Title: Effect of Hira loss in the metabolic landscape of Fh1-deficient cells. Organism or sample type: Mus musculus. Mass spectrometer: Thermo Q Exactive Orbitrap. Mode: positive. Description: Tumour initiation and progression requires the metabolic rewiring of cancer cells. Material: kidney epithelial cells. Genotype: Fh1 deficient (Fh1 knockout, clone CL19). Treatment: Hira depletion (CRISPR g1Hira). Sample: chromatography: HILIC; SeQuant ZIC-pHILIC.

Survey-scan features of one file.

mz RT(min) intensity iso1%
79.021 11.00 2.7e6 -
578.226 11.04 7.5e6 -
184.080 11.06 8.7e6 -
184.060 11.06 3.0e6 -
101.071 11.08 1.0e7 -
395.160 11.12 4.7e7 -
104.107 11.14 1.4e8 0
367.139 11.14 9.8e7 11
112.087 11.14 6.5e6 -
105.110 11.16 8.3e6 6
417.142 11.16 2.6e6 11
156.077 11.21 3.3e6 -
399.144 11.23 1.2e7 18
231.097 11.23 3.1e6 -
101.071 11.27 1.1e7 -
112.087 11.29 6.8e6 -
83.060 11.33 5.2e6 -
445.164 11.33 2.7e6 24
234.077 11.35 1.6e7 8
206.055 11.35 7.3e6 -
95.060 11.35 4.4e6 -
104.071 11.37 6.1e6 -
122.071 11.41 2.9e6 -
265.111 11.45 2.1e7 13
83.060 11.46 5.2e6 -
212.043 11.52 3.0e7 4
608.088 11.52 6.0e6 21
423.130 11.52 2.8e6 13
204.087 11.52 2.7e6 14
132.077 11.52 2.6e6 -
104.070 11.62 8.5e6 5
112.087 11.62 7.2e6 -
519.178 11.62 3.6e6 21
315.158 11.64 3.1e6 14
171.113 11.68 1.8e7 -
112.087 11.68 7.5e6 -
124.087 11.68 4.5e6 -
399.144 11.70 5.4e6 15
95.060 11.70 4.0e6 8
335.073 11.72 7.2e6 9
639.123 11.77 3.9e6 23
428.036 11.79 6.6e6 10
104.070 11.91 3.8e6 -
338.076 11.97 3.2e6 11
144.982 12.01 4.1e6 6
79.021 12.02 2.5e6 -
83.060 12.04 5.0e6 -
101.071 12.12 1.5e7 -
104.070 12.12 6.9e6 -
112.087 12.12 6.0e6 -
79.021 12.12 3.0e6 -
90.091 12.12 2.7e6 -
242.642 12.31 1.1e7 19
291.129 12.33 2.9e7 11
584.088 12.37 3.7e6 18
112.087 12.39 4.5e6 -
104.070 12.51 6.5e6 -
83.060 12.51 5.3e6 -
124.087 12.51 3.6e6 -
143.081 12.51 2.9e6 -
79.021 12.51 2.9e6 -
104.070 12.64 4.9e6 -
375.114 12.64 3.7e6 15
124.087 12.66 3.4e6 -
508.002 12.70 1.1e7 11
203.150 12.74 4.9e6 9
101.071 12.76 8.3e6 -
101.071 12.95 8.9e6 -
112.087 12.95 6.0e6 -
95.060 12.95 3.6e6 -
238.038 12.97 1.2e7 7
104.070 12.97 6.0e6 -
137.071 13.11 2.0e8 7
138.074 13.15 1.4e7 4
101.071 13.15 9.8e6 -
104.071 13.15 6.9e6 -
124.087 13.15 3.5e6 -
79.021 13.15 3.1e6 -
88.076 13.15 2.5e6 -
112.087 13.17 4.8e6 -
124.087 13.26 3.1e6 -
357.249 13.26 2.8e6 19
95.060 13.28 2.6e6 -
104.071 13.34 5.9e6 -
189.160 13.36 1.0e7 10
255.097 13.54 3.7e6 13
124.087 13.56 2.7e6 -
101.071 13.65 1.3e7 -
104.071 13.65 9.9e6 5
112.087 13.65 9.3e6 5
95.060 13.65 5.6e6 -
88.076 13.65 2.7e6 -
79.021 13.67 3.7e6 -
104.071 13.89 6.1e6 -
161.128 13.89 4.1e6 10
424.101 13.91 1.1e7 15
83.060 13.93 4.9e6 -
124.087 13.95 2.7e6 -
112.087 14.10 6.0e6 -
124.087 14.10 3.0e6 -
79.021 14.10 3.0e6 -
246.181 14.14 1.6e7 13
112.087 14.20 5.2e6 -
124.087 14.32 2.8e6 -
112.087 14.34 6.5e6 -
101.071 14.43 8.3e6 -
104.070 14.43 7.0e6 -
112.087 14.63 5.6e6 -
147.113 14.69 2.0e7 6
130.086 14.69 6.8e6 5
423.182 14.69 5.0e6 15
358.200 14.71 7.6e6 14
104.070 14.80 6.3e6 -
124.087 14.80 2.8e6 -
101.071 14.82 8.5e6 -
112.087 14.84 7.1e6 -
95.060 14.84 4.2e6 6
79.021 14.84 3.5e6 -
88.076 14.84 2.5e6 -
101.071 15.00 6.8e6 -
386.206 15.02 8.4e6 15
175.119 15.04 1.1e8 7
101.071 15.10 6.7e6 -
104.070 15.12 6.0e6 -
112.087 15.19 6.5e6 -
104.071 15.19 6.5e6 -
101.071 15.19 6.3e6 -
124.087 15.21 2.5e6 -
112.087 15.31 5.6e6 -
79.021 15.31 2.6e6 -
112.087 15.60 5.9e6 -
83.060 15.74 2.6e6 -
104.071 15.80 6.6e6 -
112.087 15.80 6.3e6 -
79.021 15.80 2.9e6 -
144.982 15.86 3.2e6 -
83.060 15.86 3.1e6 -
101.071 15.88 5.8e6 -
95.060 15.90 4.1e6 -
331.002 16.11 5.1e6 -
112.087 16.15 6.1e6 -
83.060 16.19 2.6e6 -
112.087 16.29 1.3e7 5
101.071 16.29 1.1e7 -
327.008 16.31 1.8e7 -
329.005 16.31 1.7e7 -
104.071 16.31 9.6e6 -
95.060 16.31 7.4e6 6
79.021 16.31 4.6e6 -
83.060 16.31 4.5e6 -
88.076 16.31 3.5e6 -
199.169 16.31 3.4e6 -
124.087 16.31 3.0e6 -
89.107 16.31 2.7e6 -
90.091 16.31 2.6e6 -
136.112 16.31 2.5e6 -
101.071 16.35 5.4e6 -
112.087 16.37 6.4e6 -
79.021 16.37 2.5e6 -
445.164 16.48 3.2e6 17
250.051 16.50 5.4e6 7
101.071 16.50 4.8e6 -
234.077 16.54 2.8e7 7
146.165 16.54 5.9e6 8
95.060 16.60 3.9e6 -
212.033 16.72 7.1e6 5
106.972 16.72 4.1e6 -
402.882 16.76 2.4e7 5
380.874 16.76 2.1e7 4
252.928 16.76 1.8e7 -
446.846 16.76 1.6e7 5
486.838 16.76 8.9e6 6
654.829 16.76 7.9e6 11
358.892 16.76 6.8e6 2
530.828 16.76 5.0e6 7
676.810 16.76 4.4e6 -
614.810 16.76 4.1e6 -
822.793 16.76 3.5e6 15
274.910 16.78 8.2e7 2
340.882 16.78 3.5e7 -
424.864 16.78 1.6e7 5
508.846 16.78 7.3e6 7
592.828 16.78 5.7e6 9
884.793 16.78 4.1e6 15
128.957 16.78 2.7e6 -
168.946 16.79 8.8e7 1
318.900 16.79 4.7e7 4
296.918 16.79 3.2e7 4
208.938 16.79 1.3e7 -
128.953 16.81 4.7e8 1
234.918 16.81 1.2e8 2
380.900 16.81 2.0e7 5
464.882 16.81 1.6e7 -
526.883 16.81 1.4e7 7
486.864 16.81 1.4e7 7
548.865 16.81 1.3e7 7
570.847 16.81 1.0e7 10
632.847 16.81 1.0e7 11
552.810 16.81 9.3e6 7
716.829 16.81 8.2e6 -
212.936 16.81 7.5e6 2
314.902 16.81 6.3e6 -
800.811 16.81 6.1e6 13
610.865 16.81 5.5e6 10
694.847 16.81 5.1e6 15
358.918 16.81 4.8e6 7
738.810 16.81 4.5e6 12
105.042 16.81 4.3e6 -
636.792 16.81 4.0e6 -
698.792 16.81 3.6e6 12
778.829 16.81 3.3e6 -
420.866 16.81 3.2e6 -
442.900 16.81 3.0e6 8
658.774 16.83 3.3e6 -
592.802 16.83 2.8e6 9
106.972 16.89 4.6e6 -
440.838 16.91 3.1e6 -
462.820 16.91 3.0e6 -
290.884 16.93 1.7e7 2
334.874 16.93 1.1e7 5
312.892 16.93 7.4e6 4
356.855 16.93 7.3e6 4
396.848 16.93 4.9e6 -
418.856 16.93 4.7e6 4
542.857 16.93 4.0e6 9
480.856 16.93 3.9e6 7
564.839 16.93 2.9e6 10
502.838 16.93 2.9e6 4
250.891 16.95 2.8e7 3
396.874 16.95 5.0e6 7
268.902 16.95 4.7e6 -
224.912 16.95 3.0e6 -
228.910 16.95 2.8e6 -
144.927 16.97 1.1e8 1
184.920 16.97 2.4e7 1
306.858 16.97 6.8e6 2
350.848 16.97 4.6e6 4
372.829 16.97 3.0e6 -
266.865 16.99 1.2e7 3
328.866 16.99 2.7e6 -
160.901 17.00 3.1e7 1
78.956 17.00 1.4e7 -
200.894 17.00 8.9e6 -
94.930 17.02 6.2e6 -
282.839 17.02 3.7e6 -
176.875 17.04 4.3e6 -
101.071 17.12 3.4e6 -
250.051 17.20 2.5e7 7
101.071 17.26 4.3e6 -
95.060 17.26 3.3e6 -
79.021 17.26 3.0e6 3
104.071 17.28 2.5e6 -
88.076 17.34 2.6e6 -
112.087 17.36 9.2e6 6
101.071 17.36 6.9e6 5
95.060 17.36 5.3e6 5
79.021 17.36 4.7e6 -
104.071 17.36 4.2e6 -
144.982 17.38 2.5e6 -
101.071 17.48 5.8e6 -
146.165 17.50 7.3e6 -
79.021 17.50 3.8e6 -
101.071 17.57 4.8e6 -
101.071 17.75 4.4e6 -
79.021 17.87 2.9e6 -
95.060 17.89 3.8e6 -
104.071 17.89 3.5e6 -
95.060 17.99 3.4e6 -
79.021 18.01 2.8e6 -
112.087 18.24 8.7e6 -
79.021 18.24 4.4e6 -
101.071 18.26 6.1e6 -
95.060 18.26 5.3e6 -
104.071 18.26 5.2e6 -
83.060 18.26 2.7e6 -
88.076 18.26 2.6e6 -
271.143 18.36 2.3e7 8
146.165 18.36 7.9e6 7
112.087 18.36 7.6e6 -
199.169 18.36 4.8e6 -
186.124 18.36 3.7e6 9
144.982 18.36 2.8e6 -
124.087 18.36 2.7e6 -
95.060 18.44 3.2e6 -
101.071 18.52 3.7e6 -
101.071 18.60 3.7e6 -
95.060 18.68 3.4e6 -
104.070 18.86 3.8e6 -
112.087 18.95 8.2e6 -
104.070 18.95 5.5e6 -
101.071 18.95 5.5e6 -
79.021 18.95 4.9e6 -
95.060 18.95 4.9e6 -
101.071 19.07 3.2e6 -
445.164 19.09 6.1e6 16
101.071 19.15 3.3e6 -
112.087 19.17 5.4e6 -
104.070 19.19 3.4e6 -
95.060 19.21 3.2e6 -
79.021 19.33 3.3e6 -
95.060 19.33 3.0e6 -
112.087 19.35 5.0e6 -
423.182 19.45 4.3e6 18
104.070 19.45 3.5e6 -
101.071 19.47 3.1e6 -
79.021 19.58 2.8e6 -
79.021 19.64 4.4e6 -
95.060 19.64 3.4e6 -
112.087 19.66 5.3e6 -
112.087 19.88 2.9e6 -
79.021 20.18 3.4e6 -
214.090 20.51 1.7e7 -
79.021 20.51 5.0e6 -
101.071 20.51 4.0e6 -
423.182 20.51 3.4e6 16
101.071 20.59 2.6e6 -
104.070 20.61 4.7e6 -
287.221 20.63 2.5e6 19
304.248 20.65 7.3e6 -
79.021 20.65 2.6e6 -
101.071 20.67 3.7e6 -
104.071 20.73 5.4e6 -
146.165 20.73 4.8e6 -
214.099 20.75 2.6e6 -
79.021 20.87 3.0e6 -
276.195 20.92 3.6e6 -
83.060 20.98 2.6e6 -
95.060 21.04 5.1e6 -
79.021 21.04 3.0e6 -
95.060 21.14 4.4e6 8
101.071 21.24 4.2e6 -
124.087 21.30 3.2e6 -
112.087 21.32 1.1e7 -
101.071 21.32 6.6e6 -
95.060 21.32 6.4e6 -
112.087 21.59 6.5e6 -
104.071 21.59 4.0e6 -
124.087 21.65 2.7e6 -
112.087 21.69 6.4e6 -
101.071 21.69 5.4e6 -
112.087 21.81 5.8e6 -
144.982 21.97 6.2e6 -
104.071 22.52 3.9e6 -
101.071 22.56 8.3e6 -
124.087 22.62 4.5e6 -
104.071 22.62 4.5e6 -
143.081 22.62 4.4e6 -
79.021 22.62 2.5e6 -
101.071 22.83 1.2e7 -
104.071 23.03 4.3e6 -
101.071 23.13 1.2e7 -
83.060 23.60 7.2e6 -
143.081 23.60 4.8e6 -
79.021 23.60 2.5e6 -
104.071 23.86 5.5e6 -
79.021 23.86 2.5e6 -
104.071 24.17 5.1e6 -
104.071 24.56 5.0e6 -
143.081 24.58 5.2e6 -
104.071 24.68 7.3e6 -
95.060 24.68 5.8e6 -
79.021 24.68 3.1e6 -
90.091 24.68 2.6e6 5
104.071 24.96 5.1e6 -
